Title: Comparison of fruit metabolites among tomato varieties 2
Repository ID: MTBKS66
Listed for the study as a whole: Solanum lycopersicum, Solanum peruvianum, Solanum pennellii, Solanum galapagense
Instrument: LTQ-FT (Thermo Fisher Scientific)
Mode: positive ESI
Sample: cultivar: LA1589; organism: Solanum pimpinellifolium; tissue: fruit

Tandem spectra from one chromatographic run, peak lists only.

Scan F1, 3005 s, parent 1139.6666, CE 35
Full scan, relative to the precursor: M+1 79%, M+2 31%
1010.636 = 4 / 1053.597 = 3 / 1081.521 = 100 / 1082.557 = 4 / 1111.554 = 3 / 1121.610 = 39

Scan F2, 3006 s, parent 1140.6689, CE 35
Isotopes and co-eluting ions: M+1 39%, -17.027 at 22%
1011.590 = 5 / 1054.567 = 3 / 1081.553 = 40 / 1082.582 = 100 / 1083.598 = 2 / 1112.586 = 4 / 1121.578 = 14 / 1122.580 = 41

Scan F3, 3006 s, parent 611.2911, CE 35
195.176 = 14 / 196.106 = 7 / 197.179 = 3 / 236.153 = 6 / 237.228 = 4 / 365.138 = 6 / 366.216 = 9 / 367.179 = 11 / 368.163 = 5 / 369.282 = 7 / 370.307 = 9 / 397.247 = 29 / 398.236 = 58 / 399.238 = 77 / 436.186 = 7 / 437.097 = 9 / 438.247 = 11 / 448.279 = 20 / 449.220 = 61 / 450.207 = 100 / 579.291 = 37 / 593.388 = 4

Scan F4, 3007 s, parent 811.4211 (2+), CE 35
308.212 = 3 / 666.485 = 10 / 671.463 = 2 / 679.928 = 15 / 680.624 = 40 / 722.884 = 15 / 728.830 = 4 / 736.892 = 100 / 737.928 = 3 / 788.504 = 21 / 793.717 = 9 / 794.374 = 2 / 801.969 = 3 / 994.521 = 3 / 1065.452 = 3 / 1066.520 = 6 / 1164.585 = 6 / 1165.504 = 14 / 1166.490 = 6 / 1221.410 = 2 / 1222.530 = 8 / 1223.513 = 2

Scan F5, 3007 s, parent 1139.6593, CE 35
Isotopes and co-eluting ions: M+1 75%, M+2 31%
1010.494 = 4 / 1053.599 = 3 / 1081.571 = 100 / 1082.502 = 3 / 1111.562 = 3 / 1121.551 = 37

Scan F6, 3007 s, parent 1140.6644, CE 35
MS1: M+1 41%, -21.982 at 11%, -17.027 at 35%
1010.580 = 4 / 1011.569 = 4 / 1054.567 = 4 / 1081.593 = 84 / 1082.590 = 100 / 1111.564 = 2 / 1112.564 = 3 / 1121.601 = 29 / 1122.604 = 42

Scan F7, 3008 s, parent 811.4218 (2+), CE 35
666.186 = 14 / 667.089 = 6 / 680.259 = 54 / 681.003 = 18 / 722.913 = 13 / 723.717 = 3 / 728.307 = 8 / 736.808 = 100 / 737.563 = 37 / 788.574 = 24 / 793.579 = 10 / 794.445 = 4 / 802.194 = 6 / 995.401 = 4 / 1065.402 = 4 / 1066.528 = 8 / 1164.486 = 8 / 1165.577 = 23 / 1166.592 = 6 / 1221.603 = 4 / 1222.620 = 9 / 1223.506 = 3

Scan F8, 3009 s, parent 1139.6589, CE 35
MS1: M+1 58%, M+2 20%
1010.527 = 4 / 1053.675 = 3 / 1081.541 = 100 / 1082.599 = 3 / 1111.661 = 3 / 1121.590 = 39

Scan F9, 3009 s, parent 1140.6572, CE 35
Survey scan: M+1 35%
1010.584 = 2 / 1011.592 = 4 / 1054.625 = 3 / 1081.563 = 64 / 1082.563 = 100 / 1112.676 = 3 / 1121.736 = 31 / 1122.586 = 35

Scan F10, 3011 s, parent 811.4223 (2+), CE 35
308.210 = 4 / 456.373 = 2 / 666.196 = 10 / 667.023 = 4 / 680.313 = 48 / 681.052 = 12 / 723.004 = 13 / 728.180 = 4 / 736.416 = 18 / 737.067 = 100 / 788.459 = 18 / 793.642 = 13 / 994.572 = 3 / 995.522 = 3 / 1065.392 = 3 / 1066.456 = 7 / 1067.523 = 2 / 1164.479 = 7 / 1165.517 = 21 / 1166.620 = 4 / 1221.462 = 3 / 1222.651 = 8

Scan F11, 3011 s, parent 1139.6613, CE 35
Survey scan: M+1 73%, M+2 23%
1010.469 = 5 / 1053.527 = 3 / 1081.561 = 100 / 1082.669 = 4 / 1111.586 = 3 / 1121.575 = 38

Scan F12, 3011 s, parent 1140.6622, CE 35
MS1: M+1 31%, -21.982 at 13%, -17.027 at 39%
1010.483 = 3 / 1011.547 = 4 / 1054.598 = 3 / 1081.550 = 74 / 1082.579 = 100 / 1111.789 = 2 / 1112.778 = 3 / 1121.577 = 27 / 1122.570 = 43

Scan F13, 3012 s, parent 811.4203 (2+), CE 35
308.154 = 2 / 666.246 = 11 / 666.891 = 3 / 680.278 = 39 / 681.045 = 8 / 722.970 = 12 / 727.979 = 5 / 736.946 = 100 / 788.305 = 11 / 789.049 = 6 / 793.624 = 7 / 802.187 = 3 / 995.455 = 2 / 1065.477 = 3 / 1066.492 = 6 / 1067.527 = 3 / 1164.581 = 7 / 1165.500 = 13 / 1166.517 = 4 / 1222.493 = 6

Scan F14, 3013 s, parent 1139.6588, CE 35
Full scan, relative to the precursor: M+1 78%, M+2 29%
1010.454 = 3 / 1053.586 = 4 / 1081.539 = 100 / 1111.616 = 3 / 1121.581 = 37

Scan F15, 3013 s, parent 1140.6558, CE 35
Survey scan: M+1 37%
1011.650 = 4 / 1054.048 = 2 / 1054.682 = 2 / 1081.672 = 18 / 1082.622 = 100 / 1083.586 = 3 / 1112.594 = 3 / 1121.769 = 5 / 1122.604 = 43

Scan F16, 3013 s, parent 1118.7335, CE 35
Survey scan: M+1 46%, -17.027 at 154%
393.248 = 74 / 496.511 = 41 / 513.274 = 48 / 590.281 = 100 / 654.520 = 89 / 668.286 = 34 / 702.235 = 78 / 851.981 = 36 / 874.419 = 29 / 956.637 = 44 / 962.853 = 55 / 1088.460 = 35

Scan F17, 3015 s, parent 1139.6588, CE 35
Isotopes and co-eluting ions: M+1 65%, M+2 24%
1010.445 = 4 / 1053.616 = 3 / 1081.542 = 100 / 1082.385 = 4 / 1111.688 = 2 / 1121.602 = 41

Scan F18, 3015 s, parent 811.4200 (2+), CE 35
456.399 = 3 / 665.642 = 2 / 666.284 = 11 / 667.016 = 4 / 671.680 = 2 / 680.271 = 49 / 680.947 = 12 / 722.850 = 10 / 723.564 = 3 / 728.379 = 2 / 736.399 = 15 / 737.160 = 100 / 788.528 = 22 / 793.738 = 9 / 802.043 = 2 / 1065.289 = 2 / 1066.446 = 7 / 1164.535 = 7 / 1165.526 = 13 / 1166.542 = 5 / 1222.551 = 9 / 1223.609 = 3

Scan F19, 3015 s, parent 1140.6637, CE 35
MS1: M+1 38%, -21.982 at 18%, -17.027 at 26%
1010.458 = 3 / 1011.628 = 4 / 1053.553 = 2 / 1054.674 = 3 / 1081.542 = 95 / 1082.583 = 100 / 1111.521 = 3 / 1112.595 = 3 / 1121.630 = 33 / 1122.586 = 41

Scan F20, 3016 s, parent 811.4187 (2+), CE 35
666.151 = 12 / 666.877 = 6 / 680.270 = 50 / 681.003 = 18 / 722.795 = 11 / 723.540 = 4 / 728.085 = 6 / 736.781 = 100 / 737.474 = 31 / 788.542 = 26 / 793.228 = 5 / 794.104 = 6 / 802.235 = 4 / 995.460 = 4 / 1065.485 = 5 / 1066.454 = 6 / 1164.533 = 9 / 1165.511 = 17 / 1166.504 = 5 / 1221.538 = 3 / 1222.564 = 8 / 1223.647 = 4

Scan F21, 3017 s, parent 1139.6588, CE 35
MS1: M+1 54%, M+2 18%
1010.557 = 5 / 1053.600 = 3 / 1081.493 = 100 / 1082.514 = 3 / 1111.720 = 3 / 1121.586 = 40

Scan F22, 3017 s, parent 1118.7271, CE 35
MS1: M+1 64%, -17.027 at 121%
430.451 = 52 / 455.656 = 39 / 496.377 = 37 / 794.422 = 28 / 837.743 = 30 / 934.044 = 18 / 1008.780 = 20 / 1018.196 = 100 / 1047.817 = 23 / 1100.323 = 18

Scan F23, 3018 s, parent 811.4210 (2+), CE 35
308.304 = 2 / 439.371 = 3 / 666.220 = 11 / 680.234 = 38 / 681.029 = 13 / 722.939 = 11 / 728.076 = 7 / 736.921 = 100 / 737.882 = 6 / 788.279 = 14 / 789.133 = 8 / 793.681 = 12 / 994.354 = 3 / 995.412 = 2 / 1065.374 = 3 / 1066.486 = 5 / 1164.476 = 9 / 1165.520 = 16 / 1166.441 = 5 / 1221.518 = 2 / 1222.546 = 8 / 1223.612 = 3

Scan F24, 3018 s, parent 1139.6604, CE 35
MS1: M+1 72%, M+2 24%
1010.506 = 4 / 1053.669 = 3 / 1081.543 = 100 / 1082.602 = 2 / 1111.723 = 3 / 1121.610 = 39

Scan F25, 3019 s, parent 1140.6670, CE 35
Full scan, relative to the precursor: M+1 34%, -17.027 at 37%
1011.586 = 4 / 1054.798 = 3 / 1081.765 = 28 / 1082.647 = 100 / 1083.514 = 3 / 1112.515 = 4 / 1121.736 = 7 / 1122.605 = 43

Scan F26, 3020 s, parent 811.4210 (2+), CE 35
666.240 = 13 / 666.902 = 4 / 680.350 = 48 / 681.474 = 2 / 722.778 = 11 / 723.578 = 3 / 728.166 = 3 / 736.953 = 100 / 737.980 = 5 / 780.213 = 2 / 788.380 = 14 / 789.068 = 5 / 793.665 = 10 / 802.065 = 3 / 995.479 = 3 / 1065.472 = 4 / 1066.423 = 6 / 1164.663 = 8 / 1165.508 = 13 / 1166.480 = 5 / 1222.527 = 5 / 1223.548 = 3

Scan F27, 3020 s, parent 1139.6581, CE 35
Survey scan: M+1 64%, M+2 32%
1010.624 = 5 / 1053.559 = 2 / 1081.581 = 100 / 1082.454 = 2 / 1111.668 = 3 / 1121.566 = 40

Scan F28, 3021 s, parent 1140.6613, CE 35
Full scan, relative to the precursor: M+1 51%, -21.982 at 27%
1010.557 = 4 / 1011.643 = 3 / 1053.592 = 2 / 1054.661 = 2 / 1081.579 = 100 / 1082.576 = 77 / 1111.574 = 2 / 1112.609 = 2 / 1121.576 = 36 / 1122.582 = 32

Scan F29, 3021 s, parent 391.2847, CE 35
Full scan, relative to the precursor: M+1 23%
149.014 = 100 / 166.990 = 27 / 260.240 = 4 / 260.921 = 2 / 279.025 = 24 / 369.984 = 3

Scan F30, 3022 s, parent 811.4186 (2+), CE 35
666.259 = 14 / 666.919 = 4 / 680.372 = 55 / 681.354 = 3 / 723.069 = 12 / 727.761 = 4 / 728.481 = 5 / 736.829 = 100 / 737.501 = 24 / 788.568 = 20 / 793.604 = 9 / 802.038 = 3 / 994.408 = 3 / 995.395 = 4 / 1065.393 = 5 / 1066.507 = 7 / 1164.533 = 10 / 1165.504 = 18 / 1166.498 = 6 / 1221.557 = 5 / 1222.507 = 6 / 1223.665 = 4

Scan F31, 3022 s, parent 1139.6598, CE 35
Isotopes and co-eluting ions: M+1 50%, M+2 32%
1010.509 = 4 / 1053.597 = 3 / 1081.544 = 100 / 1082.539 = 3 / 1111.530 = 3 / 1121.584 = 37

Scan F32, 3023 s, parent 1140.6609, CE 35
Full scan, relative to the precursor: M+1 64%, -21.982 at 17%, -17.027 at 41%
1010.529 = 2 / 1011.608 = 4 / 1054.677 = 3 / 1081.577 = 53 / 1082.565 = 100 / 1112.543 = 3 / 1121.579 = 18 / 1122.556 = 40

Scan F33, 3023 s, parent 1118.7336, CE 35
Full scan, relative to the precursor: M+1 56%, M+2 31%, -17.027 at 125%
509.562 = 56 / 910.399 = 17 / 938.397 = 59 / 956.208 = 40 / 956.836 = 71 / 1060.082 = 79 / 1060.834 = 48 / 1068.423 = 96 / 1088.243 = 70 / 1091.690 = 100 / 1102.145 = 53

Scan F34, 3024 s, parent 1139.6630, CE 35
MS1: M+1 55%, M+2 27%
1010.555 = 4 / 1053.492 = 3 / 1081.536 = 100 / 1082.580 = 3 / 1111.524 = 3 / 1121.596 = 37

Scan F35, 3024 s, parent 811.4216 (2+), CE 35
666.223 = 8 / 666.831 = 3 / 671.688 = 3 / 680.167 = 43 / 680.978 = 14 / 722.830 = 9 / 723.538 = 3 / 728.158 = 4 / 736.898 = 100 / 737.977 = 5 / 788.292 = 15 / 788.985 = 5 / 793.606 = 8 / 802.148 = 3 / 1065.321 = 3 / 1066.420 = 6 / 1067.418 = 3 / 1164.480 = 6 / 1165.488 = 19 / 1166.477 = 5 / 1222.510 = 7 / 1223.425 = 3

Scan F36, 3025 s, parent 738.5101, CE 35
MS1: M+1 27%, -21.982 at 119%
597.472 = 100

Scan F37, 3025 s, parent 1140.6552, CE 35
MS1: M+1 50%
1011.512 = 4 / 1054.745 = 3 / 1081.578 = 38 / 1082.586 = 100 / 1112.592 = 3 / 1121.721 = 17 / 1122.627 = 36

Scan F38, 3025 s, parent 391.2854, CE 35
149.025 = 100 / 167.070 = 26 / 260.124 = 6 / 260.840 = 3 / 279.059 = 26 / 370.249 = 5 / 378.847 = 2

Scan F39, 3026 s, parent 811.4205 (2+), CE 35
666.283 = 13 / 679.758 = 8 / 680.448 = 45 / 681.377 = 3 / 723.039 = 11 / 727.887 = 4 / 736.458 = 25 / 737.090 = 100 / 788.387 = 17 / 789.072 = 6 / 793.645 = 11 / 794.537 = 2 / 995.434 = 3 / 1065.547 = 5 / 1066.524 = 8 / 1067.492 = 2 / 1164.637 = 9 / 1165.562 = 14 / 1166.633 = 5 / 1221.573 = 4 / 1222.562 = 8 / 1223.565 = 2

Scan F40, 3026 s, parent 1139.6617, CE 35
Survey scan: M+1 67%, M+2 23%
1010.494 = 5 / 1053.585 = 3 / 1081.561 = 100 / 1082.644 = 2 / 1111.594 = 3 / 1121.603 = 38

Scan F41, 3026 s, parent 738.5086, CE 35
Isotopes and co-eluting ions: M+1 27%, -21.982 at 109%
597.418 = 100

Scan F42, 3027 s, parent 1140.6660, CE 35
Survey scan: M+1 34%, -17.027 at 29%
1010.456 = 2 / 1011.617 = 4 / 1053.626 = 2 / 1054.669 = 2 / 1081.564 = 53 / 1082.550 = 100 / 1112.722 = 3 / 1121.538 = 20 / 1122.569 = 40

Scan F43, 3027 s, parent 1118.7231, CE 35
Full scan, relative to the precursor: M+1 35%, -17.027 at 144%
431.393 = 70 / 494.255 = 26 / 702.012 = 71 / 727.634 = 100 / 874.521 = 99 / 895.401 = 84 / 1008.389 = 51 / 1091.580 = 32

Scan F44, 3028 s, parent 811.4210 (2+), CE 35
308.267 = 3 / 666.197 = 9 / 666.895 = 5 / 679.898 = 9 / 680.524 = 48 / 722.970 = 14 / 728.236 = 5 / 736.453 = 19 / 737.080 = 100 / 788.360 = 16 / 789.102 = 6 / 793.662 = 8 / 994.626 = 3 / 1065.491 = 4 / 1066.466 = 7 / 1067.500 = 3 / 1164.552 = 9 / 1165.504 = 18 / 1166.495 = 5 / 1221.572 = 3 / 1222.569 = 7 / 1223.654 = 3

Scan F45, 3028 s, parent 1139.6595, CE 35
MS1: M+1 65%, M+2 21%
1010.608 = 5 / 1053.682 = 3 / 1081.534 = 100 / 1082.542 = 3 / 1111.704 = 2 / 1121.609 = 40

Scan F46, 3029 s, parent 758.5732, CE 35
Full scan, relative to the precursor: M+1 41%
281.060 = 12 / 320.289 = 10 / 355.288 = 16 / 422.997 = 12 / 459.264 = 11 / 468.307 = 13 / 476.285 = 18 / 478.508 = 100 / 480.517 = 10 / 496.261 = 25 / 502.486 = 73 / 520.514 = 19 / 547.138 = 11 / 553.397 = 41 / 596.565 = 20 / 617.421 = 27 / 660.370 = 26 / 679.803 = 12 / 684.135 = 19 / 703.242 = 12 / 727.406 = 11 / 740.399 = 30

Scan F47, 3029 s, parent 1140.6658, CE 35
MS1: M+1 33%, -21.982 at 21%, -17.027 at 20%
1010.568 = 4 / 1011.610 = 3 / 1053.566 = 2 / 1054.605 = 3 / 1081.565 = 100 / 1082.583 = 94 / 1111.540 = 3 / 1112.671 = 3 / 1121.558 = 37 / 1122.597 = 42

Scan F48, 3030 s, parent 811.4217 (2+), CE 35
665.829 = 3 / 666.505 = 8 / 679.924 = 12 / 680.535 = 43 / 681.496 = 2 / 722.974 = 14 / 728.392 = 5 / 736.945 = 100 / 737.934 = 4 / 788.531 = 19 / 793.702 = 8 / 802.150 = 2 / 995.445 = 2 / 1065.388 = 3 / 1066.466 = 5 / 1164.564 = 6 / 1165.524 = 13 / 1166.568 = 4 / 1222.524 = 6 / 1223.636 = 2

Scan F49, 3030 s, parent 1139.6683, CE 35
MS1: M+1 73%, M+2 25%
1010.587 = 4 / 1053.559 = 3 / 1081.514 = 100 / 1082.511 = 3 / 1111.598 = 3 / 1121.588 = 37

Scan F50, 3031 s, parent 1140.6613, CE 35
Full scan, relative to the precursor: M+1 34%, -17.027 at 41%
1011.615 = 4 / 1054.686 = 3 / 1081.648 = 39 / 1082.594 = 100 / 1112.638 = 3 / 1121.778 = 16 / 1122.646 = 37

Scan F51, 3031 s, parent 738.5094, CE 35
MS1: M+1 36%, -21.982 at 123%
597.399 = 100

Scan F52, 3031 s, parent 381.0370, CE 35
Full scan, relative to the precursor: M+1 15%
311.970 = 32 / 312.978 = 100

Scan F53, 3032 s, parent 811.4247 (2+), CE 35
666.168 = 13 / 666.865 = 6 / 680.208 = 46 / 681.018 = 14 / 723.030 = 16 / 728.034 = 8 / 736.739 = 100 / 737.424 = 43 / 788.333 = 22 / 789.104 = 7 / 793.682 = 10 / 802.045 = 5 / 995.515 = 4 / 1065.433 = 4 / 1066.483 = 7 / 1067.551 = 3 / 1164.507 = 8 / 1165.542 = 20 / 1166.602 = 10 / 1221.560 = 4 / 1222.543 = 8 / 1223.604 = 4

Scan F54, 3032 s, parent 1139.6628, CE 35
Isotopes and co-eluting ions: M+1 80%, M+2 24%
1010.639 = 4 / 1053.542 = 3 / 1081.550 = 100 / 1082.484 = 3 / 1111.469 = 3 / 1121.563 = 38

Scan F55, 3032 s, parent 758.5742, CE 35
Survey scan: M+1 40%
265.176 = 10 / 281.232 = 13 / 310.316 = 11 / 341.418 = 9 / 392.125 = 7 / 443.476 = 7 / 462.233 = 16 / 477.519 = 11 / 478.525 = 27 / 496.394 = 50 / 502.503 = 100 / 520.667 = 13 / 538.413 = 8 / 550.263 = 19 / 617.607 = 44 / 629.666 = 20 / 659.416 = 8 / 660.594 = 7 / 678.916 = 11 / 729.118 = 17 / 740.167 = 14 / 745.939 = 19

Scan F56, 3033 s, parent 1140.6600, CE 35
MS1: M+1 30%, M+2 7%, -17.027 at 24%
1010.533 = 4 / 1011.668 = 4 / 1053.528 = 2 / 1054.563 = 3 / 1081.577 = 75 / 1082.581 = 100 / 1112.730 = 3 / 1121.621 = 27 / 1122.598 = 40

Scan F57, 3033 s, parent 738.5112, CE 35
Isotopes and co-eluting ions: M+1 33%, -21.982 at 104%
597.380 = 100

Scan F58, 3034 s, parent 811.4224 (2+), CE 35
308.176 = 3 / 666.300 = 13 / 680.368 = 55 / 681.398 = 7 / 722.778 = 10 / 723.381 = 4 / 728.144 = 6 / 736.447 = 25 / 737.052 = 100 / 737.896 = 7 / 788.450 = 22 / 793.670 = 11 / 794.510 = 3 / 802.207 = 5 / 995.612 = 3 / 1065.403 = 4 / 1066.587 = 9 / 1164.599 = 7 / 1165.600 = 21 / 1166.642 = 7 / 1221.509 = 3 / 1222.575 = 7

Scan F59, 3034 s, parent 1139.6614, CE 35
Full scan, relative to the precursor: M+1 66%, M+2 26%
1010.536 = 4 / 1053.670 = 3 / 1081.552 = 100 / 1082.567 = 3 / 1111.583 = 2 / 1121.617 = 40

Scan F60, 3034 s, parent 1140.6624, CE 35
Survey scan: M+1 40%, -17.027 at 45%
1010.489 = 4 / 1011.594 = 4 / 1053.618 = 2 / 1054.654 = 3 / 1081.601 = 82 / 1082.586 = 100 / 1111.498 = 3 / 1112.529 = 3 / 1121.604 = 28 / 1122.590 = 43

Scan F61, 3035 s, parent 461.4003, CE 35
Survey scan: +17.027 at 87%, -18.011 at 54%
149.045 = 4 / 171.214 = 4 / 191.222 = 13 / 193.121 = 77 / 207.082 = 100 / 209.034 = 19 / 224.964 = 4 / 259.147 = 5 / 281.338 = 4 / 323.261 = 6 / 345.286 = 14 / 367.215 = 10 / 369.250 = 4 / 390.879 = 12 / 415.148 = 36 / 416.370 = 3 / 425.356 = 13 / 429.240 = 4 / 431.205 = 5 / 443.072 = 44 / 443.673 = 6 / 452.241 = 11

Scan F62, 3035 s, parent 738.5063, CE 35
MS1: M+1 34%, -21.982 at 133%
597.459 = 100

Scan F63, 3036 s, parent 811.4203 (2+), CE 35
666.167 = 8 / 666.892 = 4 / 680.371 = 59 / 681.348 = 6 / 722.790 = 10 / 723.510 = 6 / 727.411 = 3 / 728.164 = 6 / 736.912 = 100 / 737.917 = 7 / 788.265 = 12 / 788.989 = 7 / 793.297 = 4 / 793.981 = 5 / 802.027 = 4 / 995.532 = 3 / 1066.469 = 6 / 1164.672 = 8 / 1165.531 = 13 / 1221.645 = 4 / 1222.622 = 9 / 1223.608 = 3
